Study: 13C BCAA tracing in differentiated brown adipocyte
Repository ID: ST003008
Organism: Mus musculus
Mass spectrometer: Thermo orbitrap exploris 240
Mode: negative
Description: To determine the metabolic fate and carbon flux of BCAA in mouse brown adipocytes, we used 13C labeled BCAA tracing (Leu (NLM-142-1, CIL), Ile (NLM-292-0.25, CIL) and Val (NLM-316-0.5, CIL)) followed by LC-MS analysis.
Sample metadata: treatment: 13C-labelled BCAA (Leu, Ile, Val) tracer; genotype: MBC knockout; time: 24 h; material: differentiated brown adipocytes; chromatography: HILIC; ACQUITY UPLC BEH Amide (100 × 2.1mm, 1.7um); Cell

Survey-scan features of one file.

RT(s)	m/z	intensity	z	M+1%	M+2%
358	436.906	4.1e5	-	-	-
358	356.941	4.1e5	-	-	-
358	454.917	3.9e5	-	-	-
358	434.948	3.3e5	-	-	-
358	158.970	2.7e5	-	-	-
358	882.765	2.7e5	-	-	-
358	210.963	2.3e5	-	-	-
358	114.980	2.3e5	-	-	-
358	746.852	2.1e5	-	-	-
358	203.074	2.1e5	-	-	-
358	532.925	2.1e5	-	-	-
358	552.894	2.0e5	-	-	-
358	240.952	1.9e5	-	-	-
358	354.924	1.9e5	-	-	-
358	340.927	1.9e5	-	-	-
358	267.091	1.6e5	-	-	-
358	786.766	1.5e5	1	30	67
358	139.976	1.4e5	-	-	-
358	604.865	1.3e5	-	-	-
358	203.087	1.3e5	-	-	-
358	299.003	1.2e5	-	-	-
358	690.808	1.1e5	-	-	-
358	170.970	1.1e5	-	-	-
358	708.764	1.1e5	-	-	-
358	606.863	9.9e4	-	-	-
358	690.788	9.8e4	-	-	-
358	735.801	9.7e4	-	-	-
358	412.957	9.5e4	-	-	-
358	746.832	8.6e4	-	-	-
358	394.895	8.3e4	-	-	-
358	171.007	8.0e4	-	-	-
358	412.907	7.5e4	-	-	-
358	296.919	7.3e4	-	-	-
358	258.964	6.9e4	-	-	-
359	179.038	9.1e5	1	8	-
359	294.903	7.9e5	1	6	23
359	182.057	3.9e5	-	-	-
359	137.996	1.5e5	-	-	-
359	688.790	1.5e5	-	-	-
359	132.067	1.1e5	-	-	-
359	172.073	1.0e5	-	-	-
359	173.057	9.6e4	-	-	-
359	805.752	7.2e4	-	-	-
359	396.980	6.5e4	-	-	-
360	235.182	5.3e5	1	14	-
360	150.042	3.4e5	-	-	-
360	207.064	2.9e5	-	-	-
360	111.020	1.7e5	-	-	-
360	590.814	1.3e5	-	-	-
360	190.037	1.1e5	-	-	-
360	236.166	9.9e4	-	-	-
360	592.812	7.6e4	-	-	-
360	166.015	7.6e4	-	-	-
360	628.770	6.7e4	-	-	-
361	492.837	1.6e5	-	-	-
361	394.859	1.5e5	-	-	-
361	448.846	1.2e5	-	-	-
362	334.838	2.4e5	-	-	-
362	350.869	2.3e5	-	-	-
362	135.030	2.2e5	-	-	-
362	432.815	1.4e5	-	-	-
362	296.882	1.0e5	-	-	-
362	160.949	9.0e4	-	-	-
362	254.891	8.5e4	-	-	-
362	530.792	8.1e4	-	-	-
362	336.837	7.3e4	-	-	-
362	116.960	6.9e4	-	-	-
363	252.893	3.3e5	-	-	-
363	236.861	2.4e5	-	-	-
363	89.026	8.3e4	-	-	-
363	171.066	1.7e5	1	11	-
363	474.883	6.8e4	-	-	-
363	161.945	6.6e4	-	-	-
364	227.067	3.4e5	1	15	11
364	292.061	3.2e5	1	17	11
364	376.906	1.4e5	1	7	20
364	334.896	1.4e5	-	-	-
364	318.864	1.1e5	-	-	-
364	416.841	8.5e4	-	-	-
365	162.940	1.7e5	-	-	-
366	278.929	2.4e5	1	5	15
366	236.919	2.1e5	-	-	-
366	193.072	1.8e5	-	-	-
366	220.887	9.4e4	-	-	-
367	167.021	8.7e5	1	5	1
367	182.032	1.6e5	-	-	-
367	179.038	9.8e4	-	-	-
368	360.932	1.3e5	1	10	19
368	302.890	6.6e4	-	-	-
369	515.103	1.8e5	1	25	23
369	318.922	1.2e5	-	-	-
370	400.924	7.2e4	-	-	-
371	262.955	2.7e5	1	7	9
371	220.945	1.8e5	-	-	-
371	442.935	7.3e4	-	-	-
372	120.029	2.3e5	-	-	-
372	103.004	1.7e5	-	-	-
372	278.987	8.6e4	-	-	-
373	112.986	8.4e5	-	-	-
373	344.958	1.8e5	1	10	8
373	360.989	1.1e5	1	10	-
374	302.948	1.4e5	-	-	-
374	172.025	1.2e5	-	-	-
374	384.950	1.1e5	-	-	-
374	251.077	1.0e5	-	-	-
374	442.992	8.2e4	-	-	-
374	166.062	8.1e4	-	-	-
374	403.000	6.6e4	-	-	-
374	466.954	8.6e4	-	-	-
374	368.919	7.5e4	-	-	-
375	143.991	2.5e5	-	-	-
375	286.974	1.5e5	-	-	-
375	426.961	1.4e5	1	10	-
375	508.965	8.8e4	1	14	-
376	387.026	1.8e5	1	11	-
376	410.987	1.7e5	1	14	-
376	368.976	1.5e5	1	9	-
376	450.980	1.1e5	-	-	-
376	427.018	9.2e4	-	-	-
376	492.990	8.7e4	-	-	-
376	352.945	7.1e4	-	-	-
377	155.002	6.0e5	-	-	-
377	223.028	3.0e5	-	-	-
377	345.015	2.7e5	1	9	-
377	328.984	2.7e5	1	10	-
377	163.025	8.4e4	-	-	-
377	434.948	7.2e4	-	-	-
377	532.983	7.1e4	-	-	-
377	469.029	6.8e4	-	-	-
377	187.098	6.7e4	-	-	-
378	108.012	3.7e5	-	-	-
378	306.040	3.0e5	1	18	-
379	328.022	7.0e4	-	-	-
379	190.016	9.8e5	1	4	4
379	281.978	4.6e5	-	-	-
379	361.104	3.9e5	-	-	-
379	286.060	3.5e5	-	-	-
379	272.019	2.9e5	-	-	-
379	110.008	1.7e5	-	-	-
379	230.008	1.5e5	-	-	-
379	312.011	1.4e5	-	-	-
379	295.980	1.4e5	-	-	-
379	148.005	1.4e5	-	-	-
379	361.009	1.2e5	-	-	-
379	394.014	1.1e5	-	-	-
379	295.024	1.1e5	-	-	-
379	436.025	8.5e4	-	-	-
379	165.971	8.4e4	-	-	-
379	109.016	7.9e4	-	-	-
379	205.989	7.6e4	-	-	-
379	443.013	7.4e4	-	-	-
379	311.954	7.4e4	-	-	-
379	183.064	7.2e4	-	-	-
380	119.035	3.6e5	-	-	-
380	518.102	3.6e5	1	34	24
380	119.976	1.8e5	-	-	-
380	354.021	1.3e5	-	-	-
380	124.007	1.3e5	-	-	-
380	188.002	1.2e5	-	-	-
380	165.019	1.0e5	-	-	-
380	377.982	9.8e4	-	-	-
380	122.976	8.8e4	-	-	-
381	374.094	2.9e5	1	14	-
381	315.081	2.9e5	1	11	-
381	130.051	1.2e5	-	-	-
381	253.039	8.5e4	-	-	-
381	165.053	7.7e4	-	-	-
382	118.051	6.7e5	-	-	-
382	194.906	4.9e5	-	-	-
382	327.046	2.5e5	-	-	-
382	235.954	2.4e5	-	-	-
382	409.049	1.9e5	-	-	-
382	213.017	1.7e5	-	-	-
382	179.038	1.5e5	-	-	-
382	240.036	1.3e5	-	-	-
382	123.902	1.3e5	-	-	-
382	133.014	1.2e5	-	-	-
382	288.062	1.1e5	-	-	-
382	278.001	1.1e5	-	-	-
382	246.059	9.5e4	-	-	-
382	302.948	9.3e4	-	-	-
382	126.905	9.2e4	-	-	-
382	398.123	7.7e4	-	-	-
382	128.035	7.5e4	-	-	-
382	360.989	7.3e4	-	-	-
382	313.931	7.2e4	-	-	-
382	208.935	7.1e4	-	-	-
383	158.009	8.6e5	-	-	-
383	305.045	4.9e5	1	16	12
383	115.004	1.4e5	-	-	-
383	114.020	1.2e5	-	-	-
383	114.936	7.7e4	-	-	-
383	426.961	7.3e4	-	-	-
383	204.971	2.4e5	-	-	-
383	352.945	1.3e5	-	-	-
384	155.002	9.3e5	-	-	-
384	134.047	7.5e5	-	-	-
384	119.035	4.3e5	-	-	-
384	286.974	2.9e5	-	-	-
384	516.952	2.4e5	-	-	-
